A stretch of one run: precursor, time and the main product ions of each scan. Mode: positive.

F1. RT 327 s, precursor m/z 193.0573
    193.058 0.19
    182.072 0.08
    179.048 0.13
    175.037 0.07
    173.057 0.09
    170.041 1.00
    161.184 0.10
    161.036 0.70
    161.009 0.07
    152.034 0.12
    150.021 0.09
    133.040 0.08
    128.881 0.10
    114.967 0.09

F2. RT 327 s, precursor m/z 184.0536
    184.058 0.12
    182.046 0.40
    179.042 0.38
    173.054 0.24
    170.041 0.54
    161.178 0.11
    161.035 1.00
    159.968 0.18
    152.028 0.18
    142.985 0.13
    133.978 0.13
    128.957 0.13
    115.979 0.14
    97.968 0.17

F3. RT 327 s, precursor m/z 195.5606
    193.057 0.37
    184.048 0.04
    182.052 0.07
    179.047 0.45
    177.035 0.04
    174.974 0.16
    171.041 0.04
    170.042 1.00
    161.035 0.59
    154.084 0.03
    152.028 0.20
    143.024 0.08
    142.981 0.04
    128.029 0.04

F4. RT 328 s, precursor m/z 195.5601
    194.053 0.07
    193.101 0.07
    193.058 0.65
    187.006 0.07
    184.053 0.13
    182.055 0.17
    179.046 0.58
    174.971 0.15
    170.043 1.00
    162.035 0.07
    161.036 0.90
    152.031 0.22
    142.049 0.08
    117.068 0.08

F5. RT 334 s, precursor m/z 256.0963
    256.098 1.00
    253.033 0.08
    252.938 0.13
    242.940 0.09
    241.070 0.17
    234.939 0.16
    232.930 0.12
    229.057 0.21
    227.063 0.08
    213.083 0.10
    210.100 0.09
    205.060 0.10
    201.055 0.14
    173.816 0.08

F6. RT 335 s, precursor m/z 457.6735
    442.949 0.38
    412.835 0.39
    389.112 0.37
    384.094 0.36
    307.084 1.00
    298.138 0.43
    233.062 0.42
    230.933 0.39
    229.089 0.61
    202.054 0.46
    179.045 0.74
    170.023 0.35
    163.036 0.55
    108.095 0.43

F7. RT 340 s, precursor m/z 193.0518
    186.934 0.18
    184.049 0.20
    183.990 0.16
    178.964 0.36
    178.028 1.00
    170.044 0.75
    161.036 0.53
    150.948 0.29
    149.063 0.15
    147.035 0.24
    146.068 0.21
    138.064 0.17
    135.043 0.19
    130.018 0.26

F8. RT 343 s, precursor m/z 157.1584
    157.156 0.68
    151.993 0.10
    150.992 0.13
    146.010 0.09
    142.984 0.25
    142.030 0.11
    133.967 0.29
    125.001 0.18
    111.121 0.17
    107.141 0.09
    106.993 0.09
    97.104 0.12
    97.081 0.14
    83.085 1.00

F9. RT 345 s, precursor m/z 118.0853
    118.083 1.00
    78.984 0.10

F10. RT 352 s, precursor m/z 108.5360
    105.017 0.07
    98.512 1.00
    96.009 0.16
    87.003 0.17

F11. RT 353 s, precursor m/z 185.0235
    183.164 0.50
    182.049 0.34
    181.972 0.29
    172.963 0.62
    170.036 0.43
    161.183 0.43
    161.098 0.40
    161.036 1.00
    144.000 0.36
    143.025 0.34
    142.981 0.43
    140.954 0.29
    133.982 0.39
    106.037 0.31

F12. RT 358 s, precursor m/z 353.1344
    353.136 1.00
    349.063 0.29
    339.003 0.12
    327.802 0.13
    322.113 0.18
    321.112 0.96
    292.865 0.12
    290.897 0.14
    288.929 0.11
    259.116 0.12
    251.048 0.11
    184.013 0.11
    177.012 0.13
    153.129 0.13

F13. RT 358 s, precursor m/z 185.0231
    179.045 1.00
    179.008 0.39
    170.961 0.38
    170.043 0.76
    163.959 0.36
    161.064 0.56
    161.035 0.32
    142.987 0.54
    142.908 0.46
    137.972 0.40
    120.020 0.38
    119.007 0.36
    105.022 0.32
    101.950 0.35

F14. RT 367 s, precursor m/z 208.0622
    208.063 0.33
    204.072 1.00
    199.061 0.23
    195.068 0.94
    194.048 0.19
    186.062 0.53
    185.046 0.43
    185.023 0.16
    176.042 0.46
    170.042 0.77
    161.034 0.41
    159.034 0.23
    143.998 0.31
    137.016 0.30

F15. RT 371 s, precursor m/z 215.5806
    204.078 0.17
    197.015 0.19
    195.071 0.58
    193.057 0.16
    175.037 0.18
    170.040 0.22
    168.990 0.16
    161.203 0.15
    161.037 1.00
    148.049 0.16
    135.115 0.26
    128.060 0.19
    128.007 0.20
    81.068 0.21

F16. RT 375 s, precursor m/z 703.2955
    703.295 1.00
    700.359 0.22
    685.258 0.08
    659.262 0.13
    658.259 0.15
    657.249 0.14
    517.192 0.06
    515.186 0.06
    498.183 0.06
    497.185 0.12
    487.150 0.05
    389.118 0.08
    372.117 0.12
    371.108 0.17

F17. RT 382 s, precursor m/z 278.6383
    276.858 0.31
    272.286 0.25
    268.038 0.26
    240.097 1.00
    239.011 0.26
    237.100 0.32
    213.927 0.47
    211.955 0.26
    184.074 0.31
    172.953 0.48
    162.910 0.27
    149.012 0.25
    86.095 0.42
    84.959 0.32

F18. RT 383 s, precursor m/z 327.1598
    327.163 1.00
    301.884 0.10
    298.917 0.11
    297.110 0.21
    282.966 0.21
    259.976 0.14
    256.068 0.14
    255.070 0.22
    252.915 0.16
    241.047 0.12
    240.079 0.13
    168.056 0.10
    129.035 0.09
    112.991 0.09

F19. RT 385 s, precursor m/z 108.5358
    99.001 0.45
    96.007 0.84
    95.031 0.48
    87.003 1.00
    86.006 0.41

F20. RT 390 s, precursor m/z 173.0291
    168.025 0.18
    167.949 0.07
    162.010 0.10
    157.044 0.13
    151.023 0.09
    150.015 1.00
    149.942 0.07
    148.049 0.10
    148.017 0.28
    132.005 0.28
    131.908 0.08
    125.981 0.07
    122.001 0.07
    108.985 0.11

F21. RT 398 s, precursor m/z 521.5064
    507.492 0.13
    498.493 0.19
    451.337 0.11
    426.827 0.08
    425.480 0.12
    395.980 0.10
    378.350 0.08
    377.867 0.09
    350.397 0.08
    339.680 0.10
    338.271 0.14
    337.272 1.00
    236.949 0.09
    135.115 0.08

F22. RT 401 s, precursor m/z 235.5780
    233.072 0.14
    228.258 0.10
    224.068 0.56
    215.156 0.10
    215.065 1.00
    201.068 0.11
    199.074 0.10
    197.042 0.13
    190.039 0.35
    179.026 0.10
    168.048 0.15
    157.012 0.28
    148.013 0.09
    135.115 0.09

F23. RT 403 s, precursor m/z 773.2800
    773.272 1.00
    621.169 0.23
    604.753 0.11
    589.714 0.09
    472.427 0.10
    441.123 0.14
    411.090 0.11
    346.858 0.11
    339.078 0.10
    337.100 0.11
    252.078 0.11
    229.088 0.10
    185.019 0.17
    147.026 0.09

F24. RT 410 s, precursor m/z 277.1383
    277.139 1.00
    268.104 0.02
    234.953 0.03
    221.114 0.02
    216.968 0.02
    191.026 0.05
    167.022 0.06
    156.036 0.20
    153.173 0.02
    149.011 0.07
    147.033 0.04
    135.119 0.02
    131.002 0.08
    93.070 0.02

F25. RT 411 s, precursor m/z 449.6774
    449.678 1.00
    417.173 0.06
    380.160 0.06
    328.384 0.06
    289.122 0.08
    282.112 0.09
    259.914 0.06
    257.113 0.14
    252.102 0.08
    197.060 0.07
    177.033 0.06
    159.005 0.07
    130.049 0.60
    84.044 0.16

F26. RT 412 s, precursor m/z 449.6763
    449.680 1.00
    433.662 0.13
    418.670 0.13
    412.166 0.15
    405.085 0.10
    403.156 0.11
    385.193 0.10
    385.157 0.14
    287.863 0.11
    277.139 0.12
    273.110 0.12
    155.082 0.16
    130.049 0.36
    84.045 0.33

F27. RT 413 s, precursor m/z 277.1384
    277.138 1.00
    275.275 0.03
    254.195 0.03
    243.211 0.04
    238.088 0.03
    229.993 0.04
    216.973 0.05
    203.019 0.04
    178.070 0.03
    167.024 0.04
    156.036 0.33
    149.013 0.04
    141.960 0.03
    131.000 0.03

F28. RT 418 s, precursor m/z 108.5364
    98.512 1.00
    98.460 0.10
    97.515 0.11
    96.005 0.15
    87.004 0.27

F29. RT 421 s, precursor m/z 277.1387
    277.138 1.00
    275.275 0.08
    265.309 0.06
    261.911 0.06
    234.952 0.12
    221.933 0.07
    216.961 0.06
    171.000 0.07
    167.020 0.07
    162.095 0.06
    149.014 0.09
    134.994 0.09
    131.085 0.06
    124.016 0.06

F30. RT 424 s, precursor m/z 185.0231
    181.951 0.27
    179.991 0.36
    175.035 0.32
    172.061 0.60
    170.041 0.47
    161.036 0.43
    154.129 0.27
    144.989 0.31
    142.982 0.90
    135.994 0.36
    135.946 0.35
    133.979 1.00
    124.974 0.29
    124.034 0.29

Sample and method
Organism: Citrus sinensis
Instrument: maXis 4G
Preparation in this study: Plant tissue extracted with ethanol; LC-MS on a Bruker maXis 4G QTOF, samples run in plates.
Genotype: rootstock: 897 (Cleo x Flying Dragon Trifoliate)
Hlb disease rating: 4.5
Health: Sick
Strain: Ruby Red
Material: Leaf
Project: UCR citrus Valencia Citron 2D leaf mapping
